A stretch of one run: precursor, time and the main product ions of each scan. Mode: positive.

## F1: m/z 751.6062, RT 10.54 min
365.1511 19
369.2225 21
443.2470 15
467.2676 32
472.3226 29
615.5254 15
685.4680 23
706.1442 26
747.5076 20
747.5756 46
748.1740 17
748.5198 42
748.5814 35
748.8319 19
749.4669 27
749.5870 96
749.8699 22
751.6075 999

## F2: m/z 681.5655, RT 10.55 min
211.1270 12
267.1250 28
337.1050 104
345.1939 20
361.2288 21
365.0872 11
365.1372 166
366.1414 38
369.2486 13
397.2681 13
615.4954 24
677.4776 11
678.4085 40
678.5313 51
679.4225 49
679.4684 21
679.5488 193
681.5659 999

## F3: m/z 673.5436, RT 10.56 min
317.1738 126
327.2203 32
333.2060 46
345.2093 35
359.2215 53
361.2360 885
362.2355 188
387.2492 45
390.1802 36
606.5496 33
629.4502 58
669.5755 33
669.9334 52
670.4176 36
670.4654 66
670.5750 39
671.5270 410
673.5409 999

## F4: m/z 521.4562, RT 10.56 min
81.0717 25
208.1691 28
224.1450 21
226.9604 28
253.0564 24
260.2524 26
309.1596 31
332.1591 28
387.2152 31
414.2408 25
483.5774 26
502.4495 34
504.4575 150
505.4602 25
518.3585 25
519.4355 135
519.6260 27
521.4566 999

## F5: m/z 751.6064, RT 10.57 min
427.2366 8
468.2805 11
469.3615 11
615.4960 12
681.5640 8
702.5034 7
706.1628 8
706.4904 13
707.1591 11
747.5421 7
748.1912 8
748.4895 8
748.5829 39
749.5836 70
749.6621 11
749.8286 9
750.0363 6
751.6091 999

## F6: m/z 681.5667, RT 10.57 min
337.1043 67
338.1060 15
343.1873 14
345.2182 14
365.1365 86
366.1424 26
369.2453 23
397.2581 14
615.5001 34
616.5179 11
632.3988 10
678.4160 14
678.4694 18
678.5215 25
679.4105 11
679.4758 37
679.5501 146
681.5654 999

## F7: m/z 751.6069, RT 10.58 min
101.0738 8
417.2374 10
443.2478 7
469.3065 7
469.3442 5
471.3152 7
615.4959 12
706.4799 8
706.8206 5
747.5747 10
747.6329 7
748.1838 6
748.4875 26
748.5831 15
749.4660 8
749.5823 51
749.8325 9
751.6074 999

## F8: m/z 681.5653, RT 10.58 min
267.1217 5
337.1015 20
345.2062 7
365.1338 53
366.1394 9
369.2361 20
397.2743 10
399.2899 5
425.3245 5
571.8013 6
615.4929 18
677.5267 9
678.4271 8
678.5279 24
679.4714 22
679.5449 79
680.0573 8
681.5663 999

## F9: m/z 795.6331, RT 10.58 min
150.1265 6
217.1214 6
226.9509 11
483.2634 7
485.2878 62
486.2898 18
487.3050 7
513.3607 14
747.4885 5
749.4772 6
791.5735 20
791.6795 7
792.4833 6
792.5457 9
792.6366 9
793.4892 44
793.6047 41
795.6345 999

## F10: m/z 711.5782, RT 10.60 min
150.1288 13
365.1351 18
366.1433 13
385.2379 22
401.2316 21
403.2464 61
404.2501 12
429.2622 25
641.5090 23
642.5157 18
707.4993 41
707.5776 57
707.8229 17
708.4908 43
708.5801 78
709.4929 27
709.5731 68
711.5757 999

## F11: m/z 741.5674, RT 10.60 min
309.2793 48
399.2200 27
401.2315 805
402.2348 174
453.3076 25
454.2964 31
459.3052 34
737.5073 49
737.5757 47
738.5015 51
738.5826 190
739.0188 46
739.4539 29
739.5543 243
739.8452 35
741.5680 999

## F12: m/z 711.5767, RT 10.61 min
375.2192 13
385.2323 13
399.2434 10
401.2262 39
403.2423 53
404.2491 22
427.2159 11
641.5121 125
642.5214 59
707.4857 22
707.5775 73
707.8319 33
708.1358 12
708.4670 14
708.5864 150
709.1936 11
709.5811 103
711.5743 999

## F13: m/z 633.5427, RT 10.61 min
158.9676 30
226.9575 30
234.0927 26
276.1628 32
319.1817 24
321.2331 30
323.2574 203
324.2591 77
377.2646 143
585.3989 30
630.4524 125
630.5140 48
630.9468 27
631.3509 29
631.4133 121
631.4892 160
631.5279 217
633.5383 999

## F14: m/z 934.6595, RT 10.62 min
226.9528 31
366.1362 36
627.3872 31
866.6705 999
867.6729 503
868.6761 143
869.6757 36
888.6586 37
930.6432 126
930.7228 95
931.1194 121
931.5182 38
931.6550 245
932.1439 88
932.6423 103
932.6864 92
934.6512 89

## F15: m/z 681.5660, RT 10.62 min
337.1031 10
365.1358 8
615.4994 8
678.4155 5
678.5266 11
679.5467 33
681.5656 999

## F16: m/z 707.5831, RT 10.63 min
365.1353 73
385.2392 30
467.3211 33
563.3763 28
641.5075 401
642.5141 145
643.5256 34
686.4706 36
703.5429 44
704.4625 63
704.5374 139
705.4716 179
705.5456 139
705.6688 37
705.8015 102
705.8716 33
705.9724 33
707.5808 999

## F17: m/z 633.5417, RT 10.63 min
81.0301 43
233.0693 33
234.0804 33
275.1590 35
283.2663 33
289.1654 35
319.1920 52
323.2526 146
324.2552 43
377.2674 157
378.2714 68
630.4569 267
630.5150 111
630.9602 51
631.4061 156
631.4911 155
631.5279 254
633.5376 999

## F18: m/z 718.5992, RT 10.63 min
140.1429 33
283.2636 526
284.2658 32
285.2662 34
352.2521 39
403.2456 287
404.2491 124
652.4428 28
714.6051 33
714.9915 29
715.3084 32
715.5018 151
715.5542 367
715.8177 113
716.1465 82
716.5506 367
716.8137 31
718.5977 999

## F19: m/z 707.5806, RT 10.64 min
90.9773 21
365.1351 45
385.2358 20
409.2699 18
420.2632 24
554.3801 17
641.5129 152
642.5153 95
703.5297 23
704.5370 90
705.4233 20
705.4891 74
705.5484 78
705.6467 15
705.8101 88
705.9727 27
706.0435 28
707.5806 999

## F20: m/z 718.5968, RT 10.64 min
174.1716 19
283.2629 233
284.2649 48
352.2489 29
389.2309 36
403.2465 120
404.2505 97
405.2581 34
413.2898 26
437.2808 18
715.1409 18
715.4847 68
715.5493 133
715.8233 69
716.1530 82
716.4953 53
716.5534 172
718.5961 999

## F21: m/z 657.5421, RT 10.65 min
207.1790 64
317.1681 108
319.1881 74
345.2039 124
345.2398 743
346.2080 80
346.2445 233
347.2187 131
377.2659 154
588.5298 325
589.5314 158
653.5254 97
653.5600 71
654.4550 97
654.5181 143
655.4805 344
655.5263 287
657.5459 999

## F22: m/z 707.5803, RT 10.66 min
157.1056 14
365.1396 44
366.1425 26
641.5097 81
642.5163 21
704.4697 19
704.5300 33
704.5774 20
704.9686 14
705.4714 50
705.5168 48
705.5551 52
705.6759 14
705.8062 50
705.8780 14
705.9532 17
706.0759 38
707.5808 999

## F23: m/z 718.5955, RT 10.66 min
283.2614 213
284.2631 45
343.2241 27
377.2348 33
385.2431 22
403.2491 161
431.2766 61
714.8102 26
715.1010 22
715.4879 133
715.5436 235
715.8101 73
716.1140 22
716.1567 56
716.4962 75
716.5558 128
716.8353 26
718.5960 999

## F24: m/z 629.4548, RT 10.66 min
95.0865 137
226.9233 46
233.0764 403
234.0840 81
249.1025 58
315.1868 56
319.1888 78
343.2288 145
586.5625 53
589.4530 47
626.2394 49
626.3298 65
626.5422 113
626.6506 58
627.4370 149
627.4923 485
627.5533 210
629.4543 999

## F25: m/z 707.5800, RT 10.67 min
365.1342 23
366.1395 8
385.2305 10
554.3791 6
641.5104 43
642.5200 13
703.5304 8
704.4279 8
704.4570 10
704.5578 28
704.9718 8
705.1601 8
705.4685 46
705.5535 47
705.7996 41
705.8694 12
705.9770 7
707.5811 999

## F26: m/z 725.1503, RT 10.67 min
469.3473 113
685.4395 251
686.4429 127
706.1562 161
706.4849 160
723.5671 308
725.1517 999

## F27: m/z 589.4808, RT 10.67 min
101.0682 27
217.1261 42
249.1451 844
250.1469 35
259.1721 26
309.3206 34
323.1783 27
385.0318 27
504.4849 33
526.4906 26
586.4325 26
586.4760 41
586.5330 34
587.3845 49
587.4589 66
587.4984 152
587.5480 317
589.4785 999

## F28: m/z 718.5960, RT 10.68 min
85.0998 43
279.1542 49
283.2640 489
403.2434 164
404.2507 165
431.2800 60
461.3087 39
475.2846 42
714.6480 58
714.9990 57
715.3369 42
715.4944 251
715.5460 374
715.8190 87
716.0059 44
716.1573 51
716.5544 176
718.5981 999

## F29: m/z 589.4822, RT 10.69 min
90.9751 51
149.1406 31
216.9262 45
221.1980 32
233.1431 35
249.0367 35
249.0841 35
249.1462 644
250.1486 79
286.2274 35
365.1353 33
586.4272 58
586.4817 102
586.9201 42
587.4174 122
587.5506 340
587.8890 32
589.4786 999

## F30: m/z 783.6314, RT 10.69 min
443.2451 43
445.2437 40
469.2944 165
470.2939 37
471.2977 59
483.2735 30
499.3367 58
715.5497 43
718.5957 97
719.5980 59
779.5486 69
779.5912 71
780.5176 34
780.5724 93
780.6243 62
781.0717 37
781.6017 496
783.6308 999

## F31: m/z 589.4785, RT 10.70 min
157.1224 46
247.1638 56
249.1458 700
250.1469 110
299.0763 48
337.0820 61
444.2652 44
586.4354 104
586.4686 73
586.5026 91
586.5695 54
586.9262 79
587.0274 44
587.3586 66
587.4335 95
587.4961 133
587.5490 532
589.4828 999

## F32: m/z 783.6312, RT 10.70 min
363.2102 28
469.2896 178
470.3037 34
473.2859 32
485.2829 48
501.3665 27
718.5972 110
719.6055 59
763.5280 31
779.5266 57
779.5808 67
779.6139 58
780.5075 35
780.6057 92
781.2920 36
781.5153 105
781.6113 288
783.6306 999

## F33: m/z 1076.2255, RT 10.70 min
226.9482 41
294.9544 45
309.1718 32
417.2469 31
430.2888 31
741.4290 31
867.6775 107
1047.2020 33
1047.7450 71
1052.7202 73
1053.2437 52
1053.7006 46
1067.8954 34
1068.9659 39
1073.7025 31
1073.7743 66
1074.0536 34
1076.2279 999

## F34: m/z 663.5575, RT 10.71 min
158.9614 46
267.1218 47
283.2624 83
301.1593 42
311.2885 59
320.1878 45
327.1943 39
384.2332 38
642.7736 67
651.7006 65
651.9465 47
659.5266 65
660.4923 182
661.3846 52
661.4656 167
661.5388 329
661.8962 41
663.5524 999

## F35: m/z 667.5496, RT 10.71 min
90.9775 16
158.9602 10
249.1105 43
311.2970 9
629.4581 20
651.6960 22
651.9413 10
663.5496 27
664.4623 17
664.4941 19
664.5529 70
665.4758 36
665.5203 54
665.5648 55
665.7055 23
665.7648 9
665.9492 10
667.5494 999

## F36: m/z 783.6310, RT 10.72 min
101.0726 28
343.2249 29
469.2977 136
473.2945 40
475.3088 29
497.3227 47
499.2993 49
501.3182 39
718.5930 99
719.5934 38
762.5024 30
779.5099 62
779.6035 52
780.5203 35
780.5922 60
781.4742 27
781.6011 226
783.6299 999

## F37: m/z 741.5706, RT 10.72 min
309.2776 36
317.2107 35
401.1767 52
401.2294 999
402.2336 187
403.2359 67
457.2885 46
459.3057 43
676.5803 137
677.5720 30
737.5898 101
738.4607 31
738.4971 30
738.5975 176
739.4745 49
739.6065 709
741.5641 875

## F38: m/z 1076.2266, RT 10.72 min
87.0434 36
337.1921 27
447.2656 29
515.3248 27
580.1080 32
868.6704 28
909.6116 27
1010.7770 28
1024.1740 27
1048.2395 33
1052.7102 45
1053.2328 46
1053.7449 51
1071.7561 48
1072.7605 70
1073.2434 49
1073.7554 106
1076.2240 999

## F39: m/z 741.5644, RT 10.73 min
309.2776 34
401.2307 999
402.2328 268
403.2444 62
427.2559 34
676.5899 36
737.5918 66
737.6375 56
738.5308 34
738.5866 71
738.6089 77
739.6043 510
741.5654 949

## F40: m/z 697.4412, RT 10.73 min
233.0772 702
309.2788 86
359.2192 100
383.2334 102
387.2432 84
389.2257 115
397.3833 102
417.2603 232
629.4499 999
630.3992 67
630.4587 433
631.4540 75
678.6097 117
693.5676 751
694.5658 757
695.4670 161
695.5801 599
697.4451 448

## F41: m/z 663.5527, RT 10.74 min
161.8784 18
164.1093 25
226.9512 18
278.1491 23
283.2631 34
348.2262 33
351.1857 19
365.2169 21
463.3728 24
546.8659 18
651.4178 19
660.2018 20
660.5302 133
660.9874 20
661.4653 72
661.5313 209
661.9615 22
663.5520 999

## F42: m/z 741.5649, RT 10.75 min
401.2316 999
402.2322 217
403.2331 67
737.5891 38
738.5115 34
738.5922 67
739.6039 591
741.5641 900

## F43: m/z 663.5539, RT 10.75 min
150.1257 27
252.1541 11
311.2744 16
311.2990 12
313.1962 12
319.1873 23
321.2145 12
347.2134 23
365.2120 16
375.2792 13
463.3556 21
533.3295 11
599.4953 12
660.4824 20
660.5267 61
661.5287 144
661.7324 15
663.5522 999

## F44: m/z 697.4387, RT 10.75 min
233.0760 555
234.0745 74
383.2166 81
385.2344 54
397.3915 60
415.2912 79
417.2617 164
629.4529 999
630.4579 367
678.6063 75
680.4837 59
680.7281 51
693.5655 371
694.4899 94
694.5696 565
695.5239 325
695.5747 440
697.4402 627

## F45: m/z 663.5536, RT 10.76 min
90.9774 7
150.1234 8
163.1072 8
311.2976 15
321.1797 7
343.2318 7
347.2145 10
361.2492 7
617.4612 8
646.6016 8
659.5258 9
660.4894 17
660.5306 36
661.4470 21
661.5243 73
661.7867 10
661.9536 8
663.5542 999

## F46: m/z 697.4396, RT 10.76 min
233.0760 820
234.0813 139
255.0638 146
383.2206 149
385.2223 105
389.2260 161
417.2713 162
629.4532 999
630.4616 559
631.4541 156
693.5671 418
694.5728 512
694.7114 115
695.4692 169
695.5157 337
695.5800 563
695.7307 101
697.4469 752

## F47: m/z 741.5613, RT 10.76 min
309.2837 39
401.2293 692
402.2356 185
403.2397 58
431.2744 66
459.3018 34
676.5909 111
677.5912 71
737.4949 41
737.5834 58
737.6190 47
738.4888 49
738.6110 82
739.2627 75
739.6050 999
741.5596 635

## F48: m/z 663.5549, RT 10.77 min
92.8717 6
189.1666 6
226.9462 6
301.1591 6
319.1889 13
321.1993 8
437.8015 6
441.3053 6
544.9830 6
633.1750 6
637.5515 8
659.5011 10
660.1340 7
660.5284 36
661.4498 24
661.5389 65
661.7908 14
663.5543 999

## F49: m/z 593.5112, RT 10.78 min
197.0764 17
254.9068 15
283.2708 20
310.3052 34
325.2023 14
377.2493 16
522.9265 18
549.4217 16
551.4365 17
574.5557 25
589.8984 15
590.3683 33
590.4221 48
590.4759 66
591.3686 49
591.4356 54
591.4950 366
593.5112 999

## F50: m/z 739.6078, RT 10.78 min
101.0711 24
367.2116 23
397.1928 42
401.2314 225
402.2356 50
403.2692 36
429.2606 47
676.5967 87
677.5813 24
735.4774 28
735.6067 25
736.4567 79
736.5398 40
736.6179 53
737.4772 30
737.5220 52
737.5922 122
739.6055 999

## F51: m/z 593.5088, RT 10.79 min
150.1226 14
197.0879 12
253.1375 10
310.3137 18
325.2141 38
364.2996 10
444.3491 14
590.4039 33
590.4733 53
590.5801 17
591.0220 11
591.2217 10
591.4162 25
591.4932 330
591.9326 19
593.5126 999

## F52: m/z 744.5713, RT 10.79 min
309.2811 183
401.2318 312
402.2350 113
431.2827 51
676.5203 64
676.5885 999
676.6870 42
677.5859 436
678.5891 145
698.5685 68
724.8263 56
725.4984 178
725.8268 173
726.1762 68
740.6110 320
741.4734 60
741.5734 447
742.5828 259

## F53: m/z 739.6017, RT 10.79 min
307.2715 31
401.2279 169
455.3042 46
456.3070 28
457.2935 30
483.3645 34
674.5601 38
676.5870 139
735.4633 52
736.0161 30
736.4481 86
736.4889 55
736.5563 65
737.4686 51
737.5762 131
737.6237 153
737.9977 39
739.6043 999

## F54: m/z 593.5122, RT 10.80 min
101.0709 11
114.0472 8
152.0733 9
248.1884 10
283.2461 12
310.3082 19
315.2214 9
325.2142 15
327.3351 10
468.7045 9
501.5286 9
562.4969 9
590.4752 17
591.3629 14
591.4267 33
591.4976 269
591.8335 9
593.5115 999

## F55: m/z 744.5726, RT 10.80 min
309.2792 69
401.2301 233
676.5870 999
677.5881 514
678.5878 124
698.5759 38
725.1588 45
725.5032 153
725.8307 232
726.1609 81
726.5023 133
726.8238 66
740.6096 271
740.8268 39
741.4617 55
741.5654 350
742.5681 296
744.5724 178

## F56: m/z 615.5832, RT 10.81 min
89.0591 35
128.0744 41
177.0878 29
186.1260 29
210.1135 70
219.0611 109
220.0688 42
273.1757 29
283.2593 106
284.2597 45
319.2273 29
581.5190 29
612.5126 55
613.3504 61
613.4754 145
613.5153 96
613.9352 55
615.5807 999

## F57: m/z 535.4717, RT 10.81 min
144.0796 29
161.0159 33
209.1559 28
226.9545 56
282.2734 69
365.3316 39
414.7718 28
449.3562 30
466.9730 27
515.5051 45
532.3860 84
532.4578 46
532.8688 27
533.3820 82
533.4534 106
533.5056 66
533.5477 33
535.4683 999

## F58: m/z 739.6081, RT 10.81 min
101.0691 35
115.0722 23
401.2260 66
402.2295 21
427.2375 28
431.2785 26
455.3115 53
676.5873 181
677.5851 23
689.4349 21
735.5732 38
735.8353 23
736.4588 95
736.5546 39
736.6048 47
737.4888 57
737.5961 202
739.6046 999

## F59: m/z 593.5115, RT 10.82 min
284.2699 8
310.3150 34
311.3088 14
327.3332 22
427.1674 10
546.5098 10
590.1045 12
590.3638 9
590.3973 13
590.4528 47
590.4893 25
590.7495 12
591.3521 12
591.4089 16
591.4913 277
593.5109 999

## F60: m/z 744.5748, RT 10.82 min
309.2811 78
401.2277 149
676.4884 59
676.5834 999
677.5341 79
677.5868 497
678.5851 102
725.1405 65
725.4997 268
725.8369 229
726.1748 91
740.6159 214
741.4612 57
741.5625 439
741.6224 418
742.5046 59
742.5897 226
744.5747 249

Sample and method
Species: Homo sapiens
Acquired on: maXis
Study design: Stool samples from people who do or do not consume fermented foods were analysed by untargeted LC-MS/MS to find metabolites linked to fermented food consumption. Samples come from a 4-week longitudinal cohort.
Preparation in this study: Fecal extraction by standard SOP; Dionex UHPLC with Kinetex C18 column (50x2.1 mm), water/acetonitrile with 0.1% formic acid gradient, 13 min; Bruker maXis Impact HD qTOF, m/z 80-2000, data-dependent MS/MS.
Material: feces
Dataset: Danone fermentation study
Accession: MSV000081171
